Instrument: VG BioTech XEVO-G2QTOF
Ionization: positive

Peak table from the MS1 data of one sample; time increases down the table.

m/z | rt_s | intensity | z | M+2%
163.940 | 9 | 5.3e2 | - | -
182.989 | 10 | 4.5e2 | - | -
118.943 | 11 | 5.2e2 | - | -
186.956 | 12 | 1.1e3 | - | -
182.983 | 13 | 5.0e2 | - | -
143.958 | 14 | 4.9e2 | - | -
163.937 | 15 | 4.6e2 | - | -
143.957 | 19 | 4.8e2 | - | -
118.942 | 23 | 5.8e2 | - | -
159.966 | 24 | 4.7e2 | - | -
182.987 | 25 | 5.8e2 | - | -
143.960 | 28 | 4.6e2 | - | -
117.934 | 36 | 4.6e2 | - | -
186.956 | 40 | 1.0e3 | - | -
163.940 | 40 | 5.1e2 | - | -
128.950 | 41 | 7.7e2 | - | -
186.957 | 41 | 6.8e2 | - | -
82.013 | 43 | 6.0e2 | - | -
219.987 | 44 | 8.4e2 | - | -
612.882 | 44 | 7.6e2 | - | -
452.909 | 44 | 7.1e2 | - | -
526.914 | 44 | 6.1e2 | - | -
298.937 | 44 | 4.9e2 | - | -
453.907 | 44 | 6.3e2 | - | -
160.993 | 44 | 6.0e2 | - | -
527.895 | 44 | 4.6e2 | - | -
452.900 | 44 | 8.7e2 | - | -
470.911 | 44 | 6.2e2 | - | -
538.890 | 44 | 4.9e2 | - | -
66.019 | 45 | 8.2e2 | - | -
870.845 | 45 | 5.2e2 | 2 | -
106.005 | 45 | 6.3e2 | - | -
470.918 | 45 | 6.0e2 | - | -
527.911 | 45 | 7.6e2 | - | -
755.868 | 45 | 6.3e2 | - | -
413.875 | 45 | 5.1e2 | - | -
271.948 | 45 | 1.0e3 | - | -
146.164 | 45 | 9.6e2 | - | -
585.895 | 45 | 8.4e2 | - | -
499.910 | 45 | 6.4e2 | - | -
287.958 | 45 | 6.0e2 | - | -
841.844 | 45 | 6.7e2 | - | -
755.882 | 45 | 5.3e2 | 1 | -
854.849 | 45 | 4.7e2 | - | -
496.911 | 45 | 1.5e3 | - | -
610.893 | 45 | 1.3e3 | - | -
355.936 | 45 | 7.6e2 | - | -
755.863 | 45 | 7.2e2 | - | -
94.546 | 45 | 4.5e2 | - | -
451.905 | 45 | 1.1e3 | - | -
469.917 | 45 | 6.0e2 | - | -
272.947 | 45 | 5.3e2 | - | -
68.982 | 46 | 1.5e3 | - | -
82.537 | 46 | 1.2e3 | - | -
611.896 | 46 | 1.1e3 | - | -
725.872 | 46 | 5.9e2 | - | -
840.854 | 46 | 5.8e2 | 1 | 55
913.843 | 46 | 4.6e2 | - | -
227.985 | 46 | 1.1e3 | - | -
297.945 | 46 | 7.4e2 | - | -
454.900 | 46 | 5.7e2 | - | -
699.876 | 46 | 5.4e2 | 1 | -
315.955 | 46 | 5.3e2 | - | -
414.920 | 46 | 5.3e2 | - | -
753.856 | 46 | 5.0e2 | - | -
452.904 | 46 | 1.5e3 | - | -
243.999 | 46 | 1.1e3 | - | -
94.045 | 46 | 1.1e3 | - | -
288.958 | 46 | 1.0e3 | - | -
157.016 | 46 | 8.6e2 | - | -
927.832 | 46 | 4.9e2 | - | -
354.933 | 46 | 1.4e3 | - | -
87.994 | 46 | 1.3e3 | - | -
644.887 | 46 | 7.1e2 | - | -
316.945 | 46 | 6.3e2 | - | -
698.869 | 46 | 6.1e2 | - | -
538.885 | 46 | 5.1e2 | - | -
586.885 | 46 | 5.0e2 | - | -
926.839 | 46 | 4.9e2 | 2 | -
314.954 | 46 | 1.2e3 | - | -
243.001 | 46 | 9.3e2 | - | -
527.904 | 46 | 9.1e2 | - | -
470.911 | 46 | 7.6e2 | - | -
316.953 | 46 | 7.2e2 | - | -
727.870 | 46 | 5.0e2 | 1 | 49
450.904 | 46 | 1.6e3 | - | -
754.866 | 46 | 1.2e3 | - | -
228.968 | 46 | 1.1e3 | - | -
868.846 | 46 | 9.9e2 | - | -
158.012 | 46 | 7.1e2 | - | -
528.900 | 46 | 6.5e2 | - | -
468.904 | 46 | 5.5e2 | - | -
696.878 | 46 | 5.5e2 | - | -
298.941 | 46 | 9.0e2 | - | -
697.876 | 46 | 7.3e2 | 2 | -
272.944 | 46 | 5.8e2 | - | -
584.895 | 46 | 1.6e3 | - | -
525.907 | 46 | 1.4e3 | - | -
583.897 | 46 | 1.4e3 | - | -
265.017 | 46 | 1.1e3 | - | -
82.014 | 46 | 1.1e3 | - | -
610.904 | 46 | 6.0e2 | - | -
698.881 | 46 | 5.8e2 | - | -
423.959 | 46 | 5.4e2 | - | -
867.847 | 46 | 4.7e2 | 2 | -
88.990 | 46 | 1.4e3 | - | -
204.970 | 46 | 1.3e3 | - | -
497.910 | 46 | 1.2e3 | - | -
869.840 | 46 | 1.0e3 | 1 | -
82.015 | 46 | 9.6e2 | - | -
753.865 | 46 | 7.0e2 | - | -
586.901 | 46 | 5.6e2 | - | -
309.976 | 46 | 5.0e2 | - | -
219.985 | 47 | 1.4e3 | - | -
498.908 | 47 | 1.4e3 | - | -
356.932 | 47 | 1.0e3 | - | -
499.908 | 47 | 7.7e2 | - | -
585.905 | 47 | 6.3e2 | - | -
100.024 | 47 | 5.8e2 | - | -
536.892 | 47 | 5.3e2 | - | -
220.983 | 47 | 1.5e3 | - | -
582.896 | 47 | 1.4e3 | - | -
611.890 | 47 | 1.3e3 | - | -
240.954 | 47 | 9.0e2 | - | -
186.959 | 47 | 6.2e2 | - | -
266.019 | 47 | 5.7e2 | - | -
413.923 | 47 | 8.1e2 | - | -
468.914 | 47 | 8.4e2 | - | -
316.952 | 47 | 5.2e2 | - | -
425.955 | 47 | 4.8e2 | 1 | -
854.835 | 47 | 4.5e2 | 2 | -
356.937 | 47 | 7.0e2 | - | -
242.998 | 47 | 5.3e2 | - | -
583.883 | 47 | 5.1e2 | - | -
469.910 | 47 | 4.5e2 | - | -
234.181 | 48 | 9.9e2 | - | -
146.165 | 48 | 1.3e3 | 1 | -
352.886 | 48 | 1.6e3 | 1 | -
145.170 | 48 | 1.4e3 | - | -
434.848 | 48 | 1.4e3 | 1 | -
237.906 | 48 | 1.0e3 | - | -
522.819 | 48 | 5.0e2 | - | -
604.771 | 48 | 7.8e2 | - | -
406.855 | 48 | 5.5e2 | - | -
522.805 | 48 | 5.0e2 | - | -
324.864 | 48 | 1.1e3 | - | -
602.775 | 48 | 9.7e2 | - | -
408.841 | 48 | 4.8e2 | - | -
686.740 | 48 | 5.6e2 | 1 | 108
572.753 | 49 | 1.6e3 | 1 | 63
656.714 | 49 | 1.5e3 | - | -
742.675 | 49 | 6.6e2 | - | -
189.159 | 49 | 9.1e2 | 1 | -
826.645 | 49 | 4.9e2 | - | -
1076.530 | 49 | 4.6e2 | - | -
658.711 | 49 | 1.1e3 | - | -
910.592 | 49 | 5.7e2 | 1 | -
908.591 | 49 | 4.8e2 | - | -
459.777 | 49 | 6.0e2 | - | -
824.635 | 49 | 5.9e2 | - | -
545.731 | 49 | 4.7e2 | - | -
796.616 | 49 | 9.5e2 | - | -
964.529 | 49 | 8.9e2 | - | -
543.738 | 49 | 8.4e2 | - | -
908.607 | 49 | 5.5e2 | - | -
628.694 | 49 | 1.3e3 | - | -
878.574 | 49 | 1.3e3 | - | -
880.576 | 49 | 1.1e3 | - | -
462.766 | 49 | 1.1e3 | - | -
712.652 | 49 | 9.3e2 | - | -
1048.501 | 49 | 9.2e2 | 1 | 38
1046.495 | 49 | 7.1e2 | 1 | -
1216.429 | 49 | 6.7e2 | 1 | -
794.618 | 49 | 9.5e2 | - | -
1300.388 | 49 | 5.2e2 | - | -
962.539 | 49 | 9.2e2 | 1 | 104
1134.454 | 49 | 6.1e2 | - | -
882.573 | 49 | 4.8e2 | - | -
921.557 | 49 | 4.7e2 | 1 | -
879.574 | 49 | 4.6e2 | - | -
710.656 | 50 | 1.5e3 | - | -
546.729 | 50 | 1.3e3 | 1 | -
376.804 | 50 | 6.9e2 | - | -
1220.395 | 50 | 5.4e2 | 1 | 94
291.852 | 50 | 1.4e3 | - | -
294.845 | 50 | 1.3e3 | - | -
966.526 | 50 | 6.5e2 | - | -
878.587 | 50 | 7.6e2 | - | -
1048.485 | 50 | 5.4e2 | 1 | 83
548.690 | 50 | 1.4e3 | - | -
298.803 | 50 | 8.4e2 | - | -
884.549 | 50 | 6.9e2 | - | -
968.501 | 50 | 6.3e2 | - | -
970.493 | 50 | 6.0e2 | - | -
601.770 | 50 | 5.9e2 | - | -
1052.461 | 50 | 4.8e2 | - | -
716.610 | 50 | 1.5e3 | - | -
800.579 | 50 | 1.0e3 | - | -
634.647 | 50 | 1.0e3 | - | -
466.727 | 50 | 9.3e2 | - | -
886.531 | 50 | 7.5e2 | - | -
517.803 | 50 | 5.4e2 | - | -
532.706 | 50 | 4.6e2 | - | -
349.885 | 50 | 1.2e3 | - | -
265.923 | 50 | 8.1e2 | - | -
183.959 | 50 | 7.3e2 | - | -
718.618 | 50 | 7.3e2 | - | -
214.047 | 50 | 5.4e2 | - | -
390.910 | 50 | 1.4e3 | - | -
465.039 | 50 | 6.2e2 | - | -
211.086 | 50 | 5.9e2 | - | -
331.875 | 51 | 1.0e3 | - | -
280.819 | 51 | 6.6e2 | - | -
282.819 | 51 | 6.4e2 | - | -
165.966 | 51 | 5.8e2 | - | -
554.642 | 51 | 4.8e2 | - | -
396.867 | 51 | 5.6e2 | - | -
386.725 | 51 | 9.4e2 | - | -
421.792 | 51 | 7.4e2 | - | -
209.957 | 51 | 1.4e3 | - | -
112.896 | 51 | 1.0e3 | - | -
386.721 | 51 | 8.5e2 | - | -
383.838 | 51 | 7.5e2 | - | -
222.028 | 51 | 6.1e2 | - | -
261.929 | 51 | 5.6e2 | - | -
142.085 | 51 | 8.7e2 | - | -
388.720 | 51 | 5.5e2 | - | -
175.119 | 51 | 1.3e3 | - | -
167.022 | 51 | 1.1e3 | - | -
142.086 | 51 | 1.0e3 | - | -
171.017 | 51 | 6.3e2 | - | -
176.092 | 51 | 1.5e3 | - | -
116.034 | 51 | 1.2e3 | - | -
279.048 | 51 | 1.1e3 | - | -
106.050 | 51 | 8.9e2 | - | -
484.690 | 51 | 7.4e2 | - | -
446.735 | 51 | 5.9e2 | - | -
176.884 | 51 | 5.8e2 | - | -
312.809 | 51 | 5.2e2 | - | -
516.991 | 51 | 4.7e2 | - | -
486.686 | 51 | 4.6e2 | - | -
279.047 | 52 | 1.0e3 | - | -
309.058 | 52 | 9.4e2 | - | -
517.008 | 52 | 5.6e2 | 1 | -
249.038 | 52 | 5.1e2 | - | -
133.060 | 52 | 8.1e2 | 1 | -
88.039 | 52 | 6.4e2 | - | -
286.139 | 52 | 6.2e2 | - | -
206.102 | 52 | 5.9e2 | - | -
101.071 | 52 | 5.3e2 | - | -
557.113 | 52 | 5.1e2 | - | -
154.132 | 52 | 4.6e2 | - | -
304.150 | 52 | 1.6e3 | - | -
231.134 | 52 | 6.3e2 | - | -
163.062 | 52 | 6.4e2 | - | -
81.033 | 52 | 6.0e2 | - | -
357.023 | 52 | 1.2e3 | - | -
109.028 | 52 | 1.1e3 | - | -
258.109 | 52 | 1.1e3 | 1 | -
258.145 | 52 | 7.7e2 | - | -
223.973 | 52 | 5.7e2 | - | -
181.070 | 52 | 1.0e3 | - | -
115.086 | 52 | 1.5e3 | 1 | -
132.113 | 52 | 1.0e3 | - | -
120.065 | 53 | 1.2e3 | - | -
394.979 | 53 | 9.9e2 | - | -
134.081 | 53 | 1.5e3 | 1 | -
212.844 | 53 | 6.1e2 | - | -
186.016 | 53 | 1.2e3 | - | -
490.177 | 53 | 9.1e2 | - | -
98.060 | 53 | 6.9e2 | - | -
394.984 | 53 | 7.3e2 | - | -
222.021 | 53 | 6.0e2 | - | -
490.164 | 53 | 5.0e2 | - | -
149.041 | 53 | 4.6e2 | - | -
285.012 | 53 | 6.1e2 | - | -
249.035 | 53 | 8.6e2 | - | -
357.025 | 54 | 1.5e3 | - | -
149.044 | 54 | 4.8e2 | - | -
285.017 | 54 | 6.9e2 | - | -
564.211 | 54 | 5.5e2 | - | -
160.095 | 54 | 6.2e2 | - | -
564.216 | 54 | 6.0e2 | - | -
249.038 | 54 | 1.3e3 | - | -
462.183 | 55 | 5.3e2 | - | -
98.984 | 55 | 9.9e2 | - | -
302.026 | 55 | 9.1e2 | - | -
173.018 | 55 | 6.1e2 | - | -
383.088 | 55 | 8.3e2 | - | -
176.090 | 55 | 5.9e2 | - | -
135.065 | 55 | 5.7e2 | - | -
166.086 | 55 | 7.9e2 | - | -
191.105 | 56 | 4.5e2 | - | -
252.089 | 56 | 8.3e2 | - | -
225.018 | 56 | 6.0e2 | - | -
173.022 | 56 | 5.4e2 | - | -
448.164 | 56 | 5.0e2 | - | -
652.230 | 56 | 1.1e3 | - | -
738.164 | 56 | 8.0e2 | - | -
289.088 | 56 | 5.7e2 | - | -
495.008 | 56 | 5.0e2 | - | -
458.188 | 56 | 1.3e3 | - | -
351.070 | 56 | 8.4e2 | - | -
161.091 | 56 | 7.9e2 | - | -
354.107 | 56 | 7.1e2 | - | -
397.044 | 56 | 5.9e2 | - | -
153.075 | 56 | 1.0e3 | - | -
476.162 | 56 | 9.5e2 | 1 | -
351.065 | 56 | 8.4e2 | - | -
545.134 | 56 | 8.1e2 | - | -
95.049 | 56 | 6.1e2 | - | -
175.060 | 56 | 5.3e2 | - | -
432.174 | 56 | 4.7e2 | - | -
128.040 | 56 | 5.9e2 | - | -
837.125 | 56 | 5.9e2 | - | -
225.015 | 56 | 4.7e2 | - | -
99.044 | 56 | 1.3e3 | - | -
157.011 | 56 | 8.0e2 | - | -
146.090 | 56 | 5.9e2 | - | -
652.223 | 56 | 5.8e2 | 1 | -
384.082 | 56 | 5.0e2 | - | -
157.049 | 56 | 1.6e3 | - | -
109.028 | 56 | 1.5e3 | - | -
705.194 | 56 | 6.7e2 | - | -
361.132 | 56 | 4.8e2 | - | -
139.039 | 57 | 1.4e3 | - | -
115.039 | 57 | 1.4e3 | - | -
128.043 | 57 | 7.9e2 | - | -
70.065 | 57 | 6.6e2 | - | -
264.073 | 57 | 4.9e2 | - | -
111.044 | 57 | 1.4e3 | - | -
272.112 | 57 | 6.9e2 | - | -
523.183 | 57 | 6.1e2 | - | -
344.128 | 57 | 1.2e3 | - | -
271.081 | 57 | 9.8e2 | 1 | -
137.079 | 57 | 7.2e2 | - | -
205.117 | 57 | 6.5e2 | - | -
253.073 | 57 | 5.0e2 | - | -
466.213 | 57 | 4.6e2 | - | -
199.063 | 57 | 1.1e3 | - | -
146.092 | 57 | 9.9e2 | - | -
705.180 | 57 | 7.9e2 | - | -
363.067 | 57 | 7.3e2 | - | -
487.165 | 57 | 6.3e2 | - | -
285.119 | 57 | 5.4e2 | - | -
294.002 | 57 | 5.4e2 | - | -
259.082 | 57 | 4.9e2 | - | -
112.073 | 57 | 4.8e2 | - | -
900.199 | 57 | 4.5e2 | - | -
187.107 | 57 | 1.2e3 | - | -
186.076 | 57 | 8.5e2 | - | -
279.047 | 57 | 7.8e2 | - | -
147.065 | 57 | 1.5e3 | - | -
101.060 | 57 | 1.1e3 | - | -
205.121 | 57 | 6.0e2 | - | -
278.124 | 57 | 5.1e2 | - | -
241.071 | 57 | 5.1e2 | - | -
174.113 | 57 | 4.8e2 | - | -
558.089 | 57 | 1.2e3 | - | -
414.046 | 57 | 8.4e2 | - | -
303.155 | 57 | 5.5e2 | - | -
223.061 | 57 | 5.4e2 | - | -
161.043 | 57 | 4.7e2 | - | -
545.148 | 57 | 4.6e2 | - | -
738.152 | 57 | 1.4e3 | 1 | -
158.117 | 57 | 1.3e3 | - | -
188.127 | 57 | 8.2e2 | - | -
523.190 | 57 | 6.0e2 | - | -
299.136 | 57 | 5.4e2 | - | -
95.051 | 57 | 5.3e2 | - | -
168.065 | 57 | 5.3e2 | - | -
133.049 | 57 | 5.1e2 | - | -
217.123 | 57 | 4.7e2 | - | -
848.301 | 57 | 4.5e2 | - | -
289.092 | 57 | 1.5e3 | - | -
206.103 | 57 | 1.3e3 | - | -
269.151 | 57 | 1.2e3 | - | -
181.052 | 57 | 1.2e3 | - | -
128.107 | 57 | 7.8e2 | - | -
299.131 | 57 | 5.4e2 | - | -
441.103 | 57 | 5.1e2 | - | -
397.039 | 57 | 4.9e2 | - | -
175.078 | 57 | 4.5e2 | - | -
269.149 | 58 | 1.4e3 | - | -
256.082 | 58 | 1.2e3 | - | -
182.081 | 58 | 9.8e2 | - | -
143.034 | 58 | 9.0e2 | - | -
131.123 | 58 | 5.4e2 | - | -
279.109 | 58 | 4.9e2 | - | -
236.149 | 58 | 1.6e3 | - | -
117.054 | 58 | 7.4e2 | - | -
705.194 | 58 | 6.0e2 | - | -
215.139 | 58 | 4.8e2 | - | -
541.144 | 58 | 7.3e2 | 1 | -
687.248 | 58 | 6.8e2 | - | -
275.124 | 58 | 6.7e2 | - | -
112.076 | 58 | 5.8e2 | - | -
152.056 | 58 | 5.8e2 | - | -
354.610 | 58 | 4.6e2 | - | -
525.166 | 58 | 1.1e3 | 1 | -
